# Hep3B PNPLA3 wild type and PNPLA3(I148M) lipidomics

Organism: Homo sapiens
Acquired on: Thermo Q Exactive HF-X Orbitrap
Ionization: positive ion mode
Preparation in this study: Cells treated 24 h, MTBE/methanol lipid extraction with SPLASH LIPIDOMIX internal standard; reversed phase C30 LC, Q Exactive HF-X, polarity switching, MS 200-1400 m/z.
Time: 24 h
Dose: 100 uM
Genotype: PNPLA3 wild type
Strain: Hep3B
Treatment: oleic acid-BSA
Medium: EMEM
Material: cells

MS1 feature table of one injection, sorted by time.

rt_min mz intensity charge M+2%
12.23 667.6129 2.1e6 1 14
12.23 658.5404 1.3e6 1 -
12.23 584.4726 1.2e6 - -
12.23 663.4953 6.0e5 - -
12.23 811.5347 5.5e5 - -
12.25 776.5445 5.8e6 1 -
12.25 918.6058 3.9e6 1 19
12.25 886.6314 2.0e6 1 24
12.25 901.5792 1.3e6 - -
12.25 802.5598 1.1e6 1 -
12.25 571.4604 6.6e5 - -
12.25 860.5406 6.3e5 1 -
12.25 452.3942 6.0e5 - -
12.26 745.6557 2.0e6 - -
12.26 614.4832 1.8e6 - -
12.26 591.5341 1.6e6 1 -
12.26 658.5092 1.4e6 - -
12.26 482.4047 1.3e6 - -
12.26 496.4202 9.4e5 - -
12.26 767.6258 6.9e5 - -
12.28 681.6498 5.2e6 1 13
12.28 665.6545 2.0e6 1 -
12.28 683.6081 1.6e6 - -
12.28 274.2737 1.5e6 - -
12.28 718.6455 9.6e5 - -
12.28 666.6010 9.3e5 - -
12.28 719.6072 7.0e5 1 -
12.28 700.6060 5.9e5 - -
12.29 526.4309 1.5e6 - -
12.29 665.5981 1.3e6 - -
12.29 730.6822 5.5e5 - -
12.31 572.5240 1.1e6 1 -
12.32 729.6600 1.6e6 1 -
12.32 702.6510 1.1e6 - -
12.32 687.6308 1.1e6 - -
12.32 613.4795 7.2e5 - -
12.32 833.6523 6.7e5 1 -
12.34 844.5838 2.5e6 1 24
12.34 723.6009 1.9e6 1 -
12.34 742.5740 1.6e6 1 -
12.35 707.6047 1.2e6 1 -
12.35 821.5839 1.0e6 - -
12.35 586.5166 9.6e5 - -
12.35 587.4640 8.9e5 - -
12.35 608.5244 7.7e5 - -
12.35 468.3890 7.0e5 - -
12.37 577.5186 2.5e6 1 -
12.37 214.4197 8.6e5 - -
12.37 828.6221 5.7e5 - -
12.38 718.5733 5.4e6 1 -
12.38 246.1010 7.2e5 - -
12.38 784.5007 6.7e5 - -
12.40 858.5967 4.1e6 1 -
12.40 882.5972 3.0e6 1 -
12.40 603.5342 1.6e6 1 -
12.41 856.5817 6.5e6 1 -
12.41 780.5894 1.3e6 - -
12.43 744.5888 1.9e6 1 -
12.43 564.5344 1.9e6 1 -
12.43 828.5751 1.1e6 - -
12.44 740.4238 4.0e6 - -
12.44 757.6206 3.6e6 1 -
12.44 754.4932 2.4e6 - -
12.44 772.5221 1.7e6 - -
12.44 741.4387 1.7e6 - -
12.46 795.5688 6.1e6 - -
12.46 932.6224 5.1e6 1 -
12.46 1568.1597 3.9e6 1 107
12.46 1544.1585 2.5e6 1 -
12.46 1502.1146 1.9e6 1 -
12.46 546.5239 1.8e6 - -
12.46 302.7926 1.3e6 - -
12.46 820.6192 1.1e6 - -
12.47 1594.1761 4.9e6 1 67
12.47 655.5654 4.0e6 1 -
12.47 1518.1397 2.9e6 1 -
12.47 1516.1279 2.3e6 - -
12.47 1492.1908 1.5e6 - -
12.47 915.5956 1.2e6 - -
12.49 1529.1338 3.3e6 - -
12.49 798.5392 2.0e6 1 -
12.49 780.0586 1.4e6 - -
12.50 1138.8544 2.2e6 - -
12.53 1649.1578 3.4e6 1 -
12.53 1531.1460 1.9e6 2 -
12.54 906.6046 7.6e6 1 -
12.54 1151.8638 2.9e6 2 -
12.54 889.5785 2.6e6 - -
12.56 760.1964 5.4e6 1 -
12.56 767.7734 5.1e6 - -
12.56 755.4764 4.7e6 - -
12.56 1528.1291 3.7e6 - -
12.56 1901.4494 2.5e6 - -
12.56 302.7903 2.2e6 - -
12.56 1913.4555 1.8e6 - -
12.57 1555.1421 6.0e6 1 -
12.57 762.6715 2.9e6 - -
12.59 760.4337 5.7e6 1 -
12.59 760.7581 4.7e6 - -
12.59 760.9550 4.1e6 - -
